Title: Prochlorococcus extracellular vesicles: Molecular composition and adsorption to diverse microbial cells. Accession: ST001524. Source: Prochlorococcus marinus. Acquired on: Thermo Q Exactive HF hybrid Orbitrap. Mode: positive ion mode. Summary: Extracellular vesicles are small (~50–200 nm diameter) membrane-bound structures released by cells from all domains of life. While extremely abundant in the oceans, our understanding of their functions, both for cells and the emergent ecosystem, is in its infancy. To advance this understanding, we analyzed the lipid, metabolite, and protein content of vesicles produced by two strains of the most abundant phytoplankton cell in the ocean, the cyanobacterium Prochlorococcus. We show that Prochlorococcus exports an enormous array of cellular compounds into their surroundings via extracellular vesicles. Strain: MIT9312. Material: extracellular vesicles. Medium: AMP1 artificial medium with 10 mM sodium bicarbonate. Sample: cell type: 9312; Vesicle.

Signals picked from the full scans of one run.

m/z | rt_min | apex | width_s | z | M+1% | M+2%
790.763 | 24.44 | 4.5e5 | 11 | - | - | -
424.844 | 24.44 | 4.5e5 | 4 | - | - | -
732.713 | 24.44 | 4.2e5 | 10 | - | - | -
852.678 | 24.44 | 4.1e5 | 4 | - | - | -
600.815 | 24.44 | 3.7e5 | 7 | - | - | -
498.795 | 24.44 | 3.7e5 | 7 | - | - | -
230.908 | 24.44 | 3.4e5 | 10 | - | - | -
722.754 | 24.44 | 3.4e5 | 9 | - | - | -
808.713 | 24.44 | 3.2e5 | 5 | - | - | -
454.812 | 24.44 | 3.0e5 | 4 | - | - | -
622.797 | 24.44 | 2.9e5 | 8 | - | - | -
604.794 | 24.44 | 2.5e5 | 5 | - | - | -
644.812 | 24.45 | 5.2e5 | 7 | - | - | -
348.842 | 24.45 | 5.1e5 | 9 | - | - | -
536.758 | 24.45 | 5.1e5 | 4 | - | - | -
520.810 | 24.45 | 4.9e5 | 7 | - | - | -
768.696 | 24.45 | 4.8e5 | 5 | - | - | -
790.679 | 24.45 | 4.7e5 | 5 | - | - | -
828.635 | 24.45 | 4.2e5 | 6 | - | - | -
766.750 | 24.45 | 4.1e5 | 5 | - | - | -
458.811 | 24.45 | 4.0e5 | 7 | - | - | -
830.697 | 24.45 | 3.9e5 | 5 | - | - | -
602.731 | 24.45 | 3.9e5 | 5 | - | - | -
432.851 | 24.45 | 3.8e5 | 12 | - | - | -
728.795 | 24.45 | 3.8e5 | 4 | - | - | -
688.777 | 24.45 | 3.6e5 | 5 | - | - | -
538.815 | 24.45 | 3.5e5 | 6 | - | - | -
516.833 | 24.45 | 3.5e5 | 11 | - | - | -
476.815 | 24.45 | 3.2e5 | 9 | - | - | -
460.874 | 24.45 | 2.8e5 | 4 | - | - | -
882.737 | 24.45 | 2.5e5 | 6 | - | - | -
250.051 | 24.45 | 2.3e5 | 17 | - | - | -
578.833 | 24.45 | 2.3e5 | 5 | - | - | -
746.719 | 24.47 | 5.6e5 | 5 | - | - | -
656.697 | 24.47 | 5.0e5 | 5 | - | - | -
498.829 | 24.47 | 4.8e5 | 8 | - | - | -
682.768 | 24.47 | 4.7e5 | 5 | - | - | -
496.792 | 24.47 | 4.3e5 | 10 | - | - | -
740.704 | 24.47 | 3.8e5 | 5 | - | - | -
476.847 | 24.47 | 3.5e5 | 9 | - | - | -
